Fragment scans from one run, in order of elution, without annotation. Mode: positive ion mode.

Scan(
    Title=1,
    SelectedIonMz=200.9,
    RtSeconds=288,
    peakList=[
    (110.9, 15),
    (128.8, 100),
    (146.8, 23),
    (183.0, 28)
]
)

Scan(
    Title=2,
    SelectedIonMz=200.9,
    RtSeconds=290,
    peakList=[
    (110.9, 17),
    (128.1, 10),
    (128.8, 100),
    (146.8, 20),
    (183.0, 31)
]
)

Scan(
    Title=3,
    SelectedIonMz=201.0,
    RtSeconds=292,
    peakList=[
    (100.8, 5),
    (110.8, 16),
    (128.8, 100),
    (146.8, 19),
    (164.8, 4),
    (182.9, 36)
]
)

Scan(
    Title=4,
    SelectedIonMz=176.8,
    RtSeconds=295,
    peakList=[
    (135.1, 17),
    (148.9, 6),
    (158.9, 100),
    (160.0, 4),
    (166.5, 5),
    (176.8, 69)
]
)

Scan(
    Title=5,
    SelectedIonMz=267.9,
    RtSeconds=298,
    peakList=[
    (119.9, 7),
    (136.1, 100),
    (196.6, 7),
    (248.7, 25),
    (250.1, 4),
    (265.7, 5)
]
)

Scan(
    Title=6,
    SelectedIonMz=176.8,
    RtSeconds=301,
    peakList=[
    (96.8, 7),
    (120.8, 5),
    (134.8, 9),
    (149.1, 13),
    (158.1, 7),
    (159.0, 100),
    (176.9, 49)
]
)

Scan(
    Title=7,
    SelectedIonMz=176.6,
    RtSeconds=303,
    peakList=[
    (148.9, 13),
    (158.9, 100),
    (165.5, 7),
    (176.8, 52)
]
)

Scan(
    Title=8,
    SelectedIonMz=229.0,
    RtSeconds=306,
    peakList=[
    (100.8, 5),
    (110.9, 10),
    (128.8, 55),
    (140.9, 17),
    (145.9, 5),
    (146.8, 82),
    (192.9, 16),
    (210.9, 100),
    (228.9, 4)
]
)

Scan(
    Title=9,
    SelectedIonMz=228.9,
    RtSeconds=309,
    peakList=[
    (83.0, 5),
    (110.9, 8),
    (128.8, 45),
    (140.9, 9),
    (146.1, 4),
    (146.8, 69),
    (193.0, 15),
    (209.9, 5),
    (210.9, 100)
]
)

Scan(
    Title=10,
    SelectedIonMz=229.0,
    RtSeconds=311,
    peakList=[
    (82.9, 5),
    (100.8, 4),
    (110.9, 4),
    (128.1, 8),
    (128.9, 80),
    (140.9, 19),
    (146.2, 7),
    (146.8, 66),
    (193.0, 23),
    (210.2, 19),
    (210.9, 100)
]
)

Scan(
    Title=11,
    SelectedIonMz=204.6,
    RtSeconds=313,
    peakList=[
    (78.4, 11),
    (93.9, 8),
    (104.5, 29),
    (120.0, 33),
    (121.0, 7),
    (134.1, 8),
    (147.9, 22),
    (149.1, 32),
    (159.9, 26),
    (171.0, 8),
    (175.8, 13),
    (176.9, 100),
    (183.6, 8),
    (186.2, 44),
    (187.0, 7),
    (188.0, 30),
    (190.0, 34),
    (193.8, 8)
]
)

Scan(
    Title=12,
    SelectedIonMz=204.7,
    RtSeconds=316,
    peakList=[
    (70.1, 16),
    (83.9, 11),
    (87.3, 24),
    (94.0, 15),
    (129.3, 42),
    (134.2, 28),
    (144.8, 33),
    (149.0, 20),
    (159.2, 34),
    (162.8, 29),
    (176.8, 100),
    (179.5, 15),
    (185.8, 28),
    (186.9, 54),
    (188.5, 51),
    (193.0, 11),
    (194.1, 21),
    (194.8, 31)
]
)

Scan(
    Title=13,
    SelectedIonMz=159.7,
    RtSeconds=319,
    peakList=[
    (88.7, 54),
    (90.1, 8),
    (96.9, 27),
    (113.0, 12),
    (114.8, 26),
    (119.0, 8),
    (128.8, 99),
    (129.9, 19),
    (130.9, 45),
    (132.2, 12),
    (140.8, 54),
    (141.9, 51),
    (144.0, 32),
    (146.6, 100),
    (147.7, 18),
    (148.9, 18),
    (154.0, 12),
    (159.5, 51)
]
)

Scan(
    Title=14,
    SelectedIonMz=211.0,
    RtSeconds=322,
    peakList=[
    (70.0, 8),
    (86.0, 18),
    (110.9, 6),
    (126.9, 11),
    (128.8, 7),
    (140.9, 7),
    (146.9, 5),
    (155.0, 7),
    (156.7, 5),
    (175.0, 9),
    (183.0, 46),
    (192.9, 100),
    (194.5, 5)
]
)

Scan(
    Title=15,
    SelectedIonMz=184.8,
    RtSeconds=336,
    peakList=[
    (68.9, 37),
    (81.0, 28),
    (87.0, 22),
    (98.3, 28),
    (99.0, 100),
    (128.9, 29),
    (133.7, 19),
    (141.1, 42),
    (156.2, 36),
    (157.3, 34),
    (159.8, 21),
    (160.7, 25),
    (161.7, 41),
    (167.2, 34),
    (168.6, 17),
    (170.3, 21),
    (174.0, 30),
    (185.0, 25)
]
)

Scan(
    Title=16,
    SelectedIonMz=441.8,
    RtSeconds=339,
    peakList=[
    (257.9, 10),
    (262.0, 19),
    (280.0, 29),
    (331.8, 7),
    (361.8, 14),
    (366.5, 9),
    (384.0, 7),
    (386.2, 5),
    (396.0, 6),
    (399.1, 10),
    (402.6, 13),
    (403.6, 15),
    (405.8, 8),
    (409.9, 8),
    (423.1, 24),
    (423.8, 100),
    (431.3, 7),
    (436.8, 9)
]
)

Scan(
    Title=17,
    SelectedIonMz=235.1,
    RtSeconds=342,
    peakList=[
    (131.1, 16),
    (138.0, 7),
    (186.2, 7),
    (207.1, 13),
    (217.1, 100),
    (234.7, 8)
]
)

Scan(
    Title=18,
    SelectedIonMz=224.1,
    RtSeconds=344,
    peakList=[
    (91.0, 5),
    (93.1, 14),
    (120.9, 17),
    (162.8, 6),
    (164.9, 100),
    (181.0, 5),
    (195.0, 5),
    (204.5, 5),
    (206.0, 6),
    (213.8, 12),
    (224.1, 4)
]
)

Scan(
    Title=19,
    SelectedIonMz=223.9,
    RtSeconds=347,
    peakList=[
    (93.0, 10),
    (120.8, 14),
    (163.5, 4),
    (164.1, 4),
    (164.8, 100),
    (178.9, 6),
    (205.2, 10),
    (214.0, 9),
    (224.2, 5)
]
)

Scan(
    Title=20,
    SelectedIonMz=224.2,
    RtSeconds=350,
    peakList=[
    (93.0, 8),
    (120.7, 26),
    (164.9, 100)
]
)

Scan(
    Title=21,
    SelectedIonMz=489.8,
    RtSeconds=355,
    peakList=[
    (283.9, 16),
    (288.8, 21),
    (326.0, 11),
    (326.9, 14),
    (377.1, 19),
    (416.1, 12),
    (418.6, 100),
    (437.3, 11),
    (439.8, 22),
    (440.4, 16),
    (447.6, 15),
    (452.9, 15),
    (454.1, 29),
    (459.1, 29),
    (462.7, 11),
    (465.6, 16),
    (471.2, 35),
    (472.1, 38)
]
)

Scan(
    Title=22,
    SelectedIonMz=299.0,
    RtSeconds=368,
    peakList=[
    (120.7, 21),
    (136.2, 9),
    (147.7, 20),
    (182.3, 17),
    (208.5, 6),
    (236.3, 13),
    (250.6, 12),
    (256.4, 8),
    (257.7, 17),
    (262.8, 8),
    (268.3, 15),
    (269.8, 11),
    (270.8, 6),
    (273.9, 15),
    (280.1, 100),
    (281.1, 38),
    (296.6, 10),
    (298.9, 56)
]
)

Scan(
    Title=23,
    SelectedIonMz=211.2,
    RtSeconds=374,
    peakList=[
    (69.9, 34),
    (71.0, 5),
    (85.8, 17),
    (108.9, 5),
    (111.1, 4),
    (126.9, 10),
    (140.8, 8),
    (146.9, 6),
    (154.9, 8),
    (164.4, 9),
    (167.2, 9),
    (174.9, 14),
    (183.1, 29),
    (193.0, 100),
    (194.1, 31)
]
)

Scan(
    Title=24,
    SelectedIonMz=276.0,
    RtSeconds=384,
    peakList=[
    (131.9, 8),
    (143.8, 6),
    (230.1, 27),
    (248.0, 26),
    (258.0, 100)
]
)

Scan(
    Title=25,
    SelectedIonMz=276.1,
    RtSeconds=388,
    peakList=[
    (131.9, 12),
    (230.1, 38),
    (247.9, 55),
    (258.0, 100)
]
)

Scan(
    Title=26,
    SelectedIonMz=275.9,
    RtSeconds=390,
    peakList=[
    (85.9, 5),
    (131.9, 11),
    (144.0, 4),
    (230.0, 31),
    (248.0, 43),
    (258.0, 100)
]
)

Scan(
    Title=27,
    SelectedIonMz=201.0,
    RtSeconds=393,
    peakList=[
    (110.8, 12),
    (128.8, 100),
    (146.7, 18),
    (182.9, 32)
]
)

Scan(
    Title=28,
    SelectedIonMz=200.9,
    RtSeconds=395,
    peakList=[
    (100.9, 8),
    (110.9, 22),
    (127.7, 6),
    (128.8, 100),
    (146.0, 4),
    (146.8, 27),
    (152.9, 5),
    (182.9, 32)
]
)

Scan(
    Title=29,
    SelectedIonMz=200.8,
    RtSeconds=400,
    peakList=[
    (110.9, 13),
    (128.7, 100),
    (146.7, 16),
    (182.9, 26)
]
)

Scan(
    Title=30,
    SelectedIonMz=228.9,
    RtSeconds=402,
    peakList=[
    (100.9, 5),
    (110.8, 5),
    (128.8, 35),
    (140.9, 15),
    (146.0, 11),
    (146.8, 49),
    (193.0, 12),
    (210.8, 100),
    (228.9, 8)
]
)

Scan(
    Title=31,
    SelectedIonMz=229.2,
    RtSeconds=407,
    peakList=[
    (82.7, 5),
    (110.8, 11),
    (127.6, 5),
    (128.8, 44),
    (140.8, 13),
    (146.2, 4),
    (146.8, 60),
    (193.0, 11),
    (210.9, 100)
]
)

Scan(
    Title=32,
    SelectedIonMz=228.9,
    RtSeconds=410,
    peakList=[
    (82.9, 5),
    (110.9, 5),
    (128.8, 58),
    (140.6, 7),
    (146.7, 50),
    (182.5, 5),
    (192.9, 11),
    (210.9, 100)
]
)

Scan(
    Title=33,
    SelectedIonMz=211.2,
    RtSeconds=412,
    peakList=[
    (70.0, 26),
    (85.9, 32),
    (110.9, 9),
    (127.0, 13),
    (128.8, 6),
    (138.1, 8),
    (140.5, 4),
    (141.4, 5),
    (163.9, 6),
    (166.1, 9),
    (174.5, 7),
    (175.1, 10),
    (180.4, 6),
    (183.0, 59),
    (192.1, 21),
    (193.0, 100),
    (194.0, 16)
]
)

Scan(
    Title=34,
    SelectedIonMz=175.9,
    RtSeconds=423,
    peakList=[
    (90.8, 6),
    (105.2, 20),
    (112.3, 100),
    (114.9, 15),
    (118.4, 17),
    (119.0, 9),
    (133.0, 25),
    (146.0, 8),
    (147.0, 67),
    (147.9, 78),
    (148.9, 38),
    (151.7, 6),
    (153.0, 5),
    (156.8, 9),
    (158.1, 77),
    (159.7, 8),
    (160.6, 7),
    (170.6, 13)
]
)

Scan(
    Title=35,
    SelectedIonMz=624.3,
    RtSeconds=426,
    peakList=[
    (425.8, 13),
    (437.0, 11),
    (453.3, 26),
    (473.3, 8),
    (507.6, 38),
    (525.8, 22),
    (527.5, 7),
    (530.8, 18),
    (556.3, 41),
    (561.9, 11),
    (566.5, 4),
    (596.9, 10),
    (599.4, 6),
    (605.0, 56),
    (606.1, 100),
    (623.9, 26)
]
)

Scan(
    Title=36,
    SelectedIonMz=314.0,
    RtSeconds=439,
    peakList=[
    (96.8, 34),
    (135.4, 7),
    (136.2, 100),
    (143.1, 5),
    (160.8, 4),
    (178.0, 10),
    (178.8, 40),
    (247.8, 15),
    (269.2, 5),
    (278.1, 11),
    (285.1, 5),
    (296.0, 92)
]
)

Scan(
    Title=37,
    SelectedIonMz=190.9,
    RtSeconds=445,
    peakList=[
    (71.0, 100),
    (96.8, 39),
    (108.5, 7),
    (114.7, 14),
    (118.0, 7),
    (119.9, 6),
    (130.8, 25),
    (134.1, 8),
    (146.8, 5),
    (148.8, 47),
    (158.9, 64),
    (160.3, 16),
    (161.1, 54),
    (166.1, 12),
    (166.8, 40),
    (172.4, 20),
    (173.1, 23),
    (176.4, 7)
]
)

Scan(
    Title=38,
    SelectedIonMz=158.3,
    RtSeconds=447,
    peakList=[
    (78.9, 36),
    (88.7, 32),
    (96.8, 42),
    (106.9, 100),
    (114.9, 45),
    (123.9, 17),
    (124.7, 98),
    (128.8, 73),
    (129.9, 10),
    (130.9, 62),
    (134.8, 10),
    (135.7, 11),
    (138.9, 8),
    (140.0, 9),
    (140.8, 33),
    (146.7, 60),
    (147.8, 20),
    (148.7, 8)
]
)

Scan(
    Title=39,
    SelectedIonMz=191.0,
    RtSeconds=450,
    peakList=[
    (70.9, 68),
    (97.0, 28),
    (108.8, 6),
    (111.0, 5),
    (114.7, 7),
    (120.1, 9),
    (122.8, 5),
    (124.9, 4),
    (131.0, 31),
    (137.0, 5),
    (148.8, 48),
    (158.9, 100),
    (160.9, 36),
    (166.8, 99),
    (172.9, 39)
]
)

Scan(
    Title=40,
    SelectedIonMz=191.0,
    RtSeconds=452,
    peakList=[
    (71.0, 100),
    (96.9, 43),
    (108.7, 9),
    (110.7, 15),
    (120.1, 7),
    (130.9, 42),
    (133.0, 11),
    (135.0, 23),
    (136.7, 16),
    (141.5, 11),
    (148.9, 70),
    (158.2, 26),
    (158.9, 92),
    (160.9, 65),
    (166.2, 23),
    (166.9, 75),
    (173.0, 24),
    (177.2, 8)
]
)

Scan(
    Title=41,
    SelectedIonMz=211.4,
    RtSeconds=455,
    peakList=[
    (69.3, 9),
    (70.0, 58),
    (71.0, 19),
    (85.9, 58),
    (110.8, 9),
    (126.9, 42),
    (133.2, 12),
    (140.0, 10),
    (141.0, 10),
    (155.0, 23),
    (165.0, 10),
    (166.4, 12),
    (174.9, 42),
    (183.1, 68),
    (183.8, 26),
    (193.0, 100),
    (194.2, 25),
    (211.7, 13)
]
)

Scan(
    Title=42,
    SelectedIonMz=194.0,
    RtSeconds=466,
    peakList=[
    (58.0, 12),
    (71.0, 5),
    (81.0, 4),
    (135.0, 100),
    (138.1, 5),
    (148.0, 5),
    (151.0, 7),
    (164.9, 8),
    (170.8, 6),
    (175.1, 5),
    (176.1, 12)
]
)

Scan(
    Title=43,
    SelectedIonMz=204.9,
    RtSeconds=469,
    peakList=[
    (94.3, 9),
    (98.1, 11),
    (109.9, 9),
    (119.9, 36),
    (135.9, 41),
    (149.1, 57),
    (157.7, 76),
    (159.1, 22),
    (159.7, 58),
    (164.2, 24),
    (174.9, 46),
    (176.8, 100),
    (180.9, 19),
    (185.9, 16),
    (187.1, 72),
    (189.3, 32),
    (194.8, 9),
    (204.9, 29)
]
)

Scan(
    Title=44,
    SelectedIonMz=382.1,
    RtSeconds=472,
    peakList=[
    (158.2, 38),
    (235.4, 30),
    (250.3, 35),
    (268.3, 30),
    (295.7, 19),
    (311.6, 27),
    (320.6, 29),
    (333.5, 26),
    (336.9, 18),
    (338.3, 17),
    (345.6, 20),
    (354.9, 29),
    (356.1, 18),
    (357.8, 24),
    (363.2, 100),
    (363.8, 60),
    (373.1, 18),
    (378.0, 39)
]
)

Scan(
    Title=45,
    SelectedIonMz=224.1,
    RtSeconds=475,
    peakList=[
    (79.0, 15),
    (81.2, 8),
    (90.9, 8),
    (120.9, 12),
    (121.9, 6),
    (146.7, 15),
    (149.3, 20),
    (164.0, 13),
    (164.8, 100),
    (167.0, 19),
    (178.0, 16),
    (192.1, 10),
    (195.1, 13),
    (200.3, 14),
    (204.6, 7),
    (205.8, 73),
    (206.6, 26),
    (210.8, 9)
]
)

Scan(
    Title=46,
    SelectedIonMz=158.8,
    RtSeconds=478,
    peakList=[
    (78.9, 10),
    (88.8, 44),
    (96.9, 36),
    (97.9, 9),
    (106.1, 11),
    (106.8, 38),
    (114.8, 14),
    (115.9, 9),
    (117.0, 11),
    (124.7, 100),
    (125.7, 9),
    (128.8, 91),
    (129.9, 14),
    (130.8, 37),
    (136.0, 8),
    (140.7, 12),
    (146.6, 97),
    (147.8, 21)
]
)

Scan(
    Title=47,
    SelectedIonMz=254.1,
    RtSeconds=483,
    peakList=[
    (194.1, 58),
    (195.1, 100),
    (212.0, 5),
    (237.1, 29)
]
)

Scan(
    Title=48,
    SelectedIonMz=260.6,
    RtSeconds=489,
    peakList=[
    (120.0, 24),
    (131.0, 12),
    (136.1, 27),
    (150.9, 13),
    (174.8, 64),
    (192.4, 30),
    (201.9, 100),
    (213.8, 12),
    (215.0, 43),
    (215.9, 23),
    (218.3, 13),
    (232.4, 13),
    (233.2, 31),
    (242.1, 18),
    (243.1, 42),
    (244.2, 22),
    (250.0, 17),
    (260.9, 51)
]
)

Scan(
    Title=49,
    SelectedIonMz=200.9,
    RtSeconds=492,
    peakList=[
    (100.9, 6),
    (110.9, 14),
    (128.8, 100),
    (146.7, 14),
    (181.9, 5),
    (182.9, 28)
]
)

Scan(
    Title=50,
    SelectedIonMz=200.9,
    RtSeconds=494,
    peakList=[
    (111.0, 18),
    (128.7, 100),
    (146.7, 12),
    (182.1, 7),
    (182.9, 36)
]
)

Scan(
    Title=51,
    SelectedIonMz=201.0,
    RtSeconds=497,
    peakList=[
    (100.9, 5),
    (110.8, 20),
    (127.1, 5),
    (128.8, 100),
    (145.8, 4),
    (146.7, 16),
    (152.8, 4),
    (182.0, 8),
    (182.9, 34)
]
)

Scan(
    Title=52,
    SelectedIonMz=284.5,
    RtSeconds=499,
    peakList=[
    (82.2, 30),
    (202.8, 46),
    (220.7, 57),
    (223.1, 55),
    (226.1, 20),
    (236.2, 18),
    (239.0, 26),
    (249.8, 50),
    (251.3, 26),
    (255.9, 52),
    (256.6, 100),
    (259.6, 25),
    (260.8, 49),
    (266.2, 31),
    (267.1, 51),
    (268.9, 21),
    (275.1, 23),
    (284.3, 45)
]
)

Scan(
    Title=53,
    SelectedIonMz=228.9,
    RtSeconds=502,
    peakList=[
    (82.8, 7),
    (100.9, 6),
    (110.8, 9),
    (128.2, 4),
    (128.8, 66),
    (140.8, 14),
    (146.8, 60),
    (193.0, 22),
    (209.8, 7),
    (210.9, 100),
    (228.5, 4)
]
)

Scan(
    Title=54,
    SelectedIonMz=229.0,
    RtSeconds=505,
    peakList=[
    (100.3, 5),
    (110.8, 5),
    (128.9, 41),
    (140.9, 8),
    (146.8, 52),
    (192.3, 4),
    (193.0, 11),
    (210.2, 12),
    (210.9, 100)
]
)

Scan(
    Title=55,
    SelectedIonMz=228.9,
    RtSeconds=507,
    peakList=[
    (82.9, 6),
    (100.9, 8),
    (128.7, 49),
    (141.0, 15),
    (146.2, 9),
    (146.8, 63),
    (193.0, 11),
    (210.2, 16),
    (211.0, 100),
    (228.7, 6)
]
)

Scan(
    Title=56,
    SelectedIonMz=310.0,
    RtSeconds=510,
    peakList=[
    (120.0, 9),
    (165.9, 30),
    (177.9, 20),
    (264.0, 17),
    (281.7, 13),
    (292.0, 100)
]
)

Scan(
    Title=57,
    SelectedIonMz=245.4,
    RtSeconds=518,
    peakList=[
    (70.0, 15),
    (120.1, 100),
    (121.1, 9),
    (174.7, 5),
    (177.1, 7),
    (180.9, 10),
    (182.1, 10),
    (183.9, 7),
    (198.9, 17),
    (199.8, 13),
    (203.1, 9),
    (213.6, 9),
    (215.7, 4),
    (217.0, 32),
    (222.5, 8),
    (227.0, 19),
    (245.4, 4)
]
)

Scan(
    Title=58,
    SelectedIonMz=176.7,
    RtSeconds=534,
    peakList=[
    (69.1, 5),
    (92.9, 5),
    (128.8, 4),
    (133.3, 5),
    (134.7, 10),
    (148.9, 11),
    (158.2, 20),
    (159.0, 100),
    (176.9, 62)
]
)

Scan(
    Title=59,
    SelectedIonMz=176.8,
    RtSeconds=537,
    peakList=[
    (68.8, 4),
    (134.9, 8),
    (148.4, 6),
    (149.1, 5),
    (158.0, 12),
    (158.9, 100),
    (174.7, 8),
    (176.9, 64)
]
)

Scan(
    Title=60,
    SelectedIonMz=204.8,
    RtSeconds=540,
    peakList=[
    (98.2, 10),
    (109.0, 28),
    (132.2, 10),
    (135.9, 17),
    (146.8, 16),
    (149.1, 23),
    (158.0, 32),
    (159.2, 17),
    (163.1, 24),
    (176.1, 35),
    (177.0, 100),
    (185.9, 20),
    (188.4, 10),
    (189.3, 20),
    (190.6, 15),
    (194.3, 11),
    (202.9, 13),
    (205.1, 63)
]
)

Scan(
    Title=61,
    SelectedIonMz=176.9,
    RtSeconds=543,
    peakList=[
    (135.1, 5),
    (148.1, 6),
    (149.2, 7),
    (158.9, 100),
    (176.9, 38)
]
)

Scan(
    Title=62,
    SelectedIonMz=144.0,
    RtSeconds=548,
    peakList=[
    (67.6, 5),
    (85.3, 5),
    (86.0, 19),
    (111.6, 11),
    (112.9, 13),
    (114.2, 7),
    (119.8, 49),
    (125.9, 100),
    (127.7, 4),
    (138.4, 4)
]
)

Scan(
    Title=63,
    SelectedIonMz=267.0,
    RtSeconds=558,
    peakList=[
    (115.8, 7),
    (138.1, 6),
    (202.0, 8),
    (202.9, 100),
    (213.8, 14),
    (217.7, 8),
    (218.8, 14),
    (220.1, 45),
    (222.0, 9),
    (233.7, 4),
    (236.3, 7),
    (237.4, 5),
    (239.9, 8),
    (241.7, 6),
    (243.6, 53),
    (248.7, 9),
    (250.0, 8),
    (266.7, 10)
]
)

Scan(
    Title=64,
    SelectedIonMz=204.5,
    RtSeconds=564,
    peakList=[
    (113.0, 50),
    (126.8, 34),
    (131.2, 37),
    (131.9, 29),
    (135.1, 29),
    (144.0, 14),
    (148.8, 64),
    (162.2, 21),
    (163.0, 20),
    (167.9, 26),
    (175.8, 27),
    (176.8, 100),
    (180.8, 38),
    (185.8, 14),
    (187.0, 19),
    (187.8, 27),
    (194.6, 13),
    (195.4, 20)
]
)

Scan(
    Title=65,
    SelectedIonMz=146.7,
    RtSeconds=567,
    peakList=[
    (55.7, 11),
    (67.1, 15),
    (71.8, 13),
    (103.4, 13),
    (118.0, 83),
    (119.0, 26),
    (121.8, 24),
    (123.8, 35),
    (128.9, 100),
    (135.8, 27),
    (142.6, 82),
    (144.0, 25),
    (146.9, 35)
]
)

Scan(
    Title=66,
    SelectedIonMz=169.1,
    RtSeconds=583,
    peakList=[
    (69.3, 7),
    (70.0, 100),
    (96.0, 6),
    (98.0, 9),
    (112.7, 4),
    (125.1, 5),
    (135.8, 15),
    (139.9, 4),
    (141.0, 38),
    (150.8, 19),
    (152.1, 22)
]
)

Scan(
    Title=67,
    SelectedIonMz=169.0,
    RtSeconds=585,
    peakList=[
    (69.4, 9),
    (70.1, 100),
    (96.0, 5),
    (98.1, 11),
    (113.1, 7),
    (123.0, 6),
    (125.0, 4),
    (126.1, 7),
    (139.2, 5),
    (140.9, 60),
    (151.1, 6),
    (152.0, 23)
]
)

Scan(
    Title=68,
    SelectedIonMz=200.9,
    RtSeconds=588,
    peakList=[
    (110.9, 17),
    (127.8, 5),
    (128.8, 100),
    (144.4, 4),
    (146.8, 15),
    (153.0, 9),
    (173.0, 22),
    (182.9, 40)
]
)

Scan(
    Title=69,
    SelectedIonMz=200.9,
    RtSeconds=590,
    peakList=[
    (110.9, 14),
    (128.8, 100),
    (146.9, 26),
    (153.0, 6),
    (172.9, 32),
    (182.9, 49)
]
)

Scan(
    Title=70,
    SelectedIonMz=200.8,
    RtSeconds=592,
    peakList=[
    (110.9, 18),
    (128.0, 7),
    (128.8, 100),
    (146.8, 17),
    (153.1, 13),
    (173.0, 40),
    (176.4, 7),
    (182.9, 59)
]
)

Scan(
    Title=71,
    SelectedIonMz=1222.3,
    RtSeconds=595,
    peakList=[
    (662.9, 4),
    (746.4, 6),
    (758.2, 7),
    (778.3, 11),
    (846.0, 5),
    (867.2, 10),
    (878.0, 33),
    (879.1, 7),
    (889.9, 13),
    (978.0, 13),
    (979.3, 6),
    (990.0, 46),
    (991.1, 5),
    (1010.0, 6),
    (1090.0, 100),
    (1091.1, 24)
]
)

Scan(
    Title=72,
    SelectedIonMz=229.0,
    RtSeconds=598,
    peakList=[
    (110.8, 7),
    (128.8, 61),
    (140.9, 12),
    (146.8, 64),
    (193.0, 25),
    (210.2, 10),
    (210.9, 100),
    (214.4, 4)
]
)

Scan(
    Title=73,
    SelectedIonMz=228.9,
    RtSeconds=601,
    peakList=[
    (82.8, 8),
    (128.8, 48),
    (140.9, 11),
    (146.8, 59),
    (193.0, 18),
    (210.9, 100)
]
)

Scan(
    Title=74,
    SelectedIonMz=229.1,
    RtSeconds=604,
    peakList=[
    (100.8, 7),
    (110.9, 7),
    (128.8, 51),
    (140.9, 12),
    (146.8, 72),
    (193.1, 21),
    (210.0, 8),
    (210.9, 100)
]
)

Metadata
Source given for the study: lichen-associated bacterial communities
Acquired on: Ion trap LC/MS Thermo
Preparation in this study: Bacterial extracts analysed by LC-MS on a Thermo ion trap instrument in positive ionisation mode.
Run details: method: positive mode, ion trap LC-MS
Data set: lichen-associated bacterial communities extracts positive mode
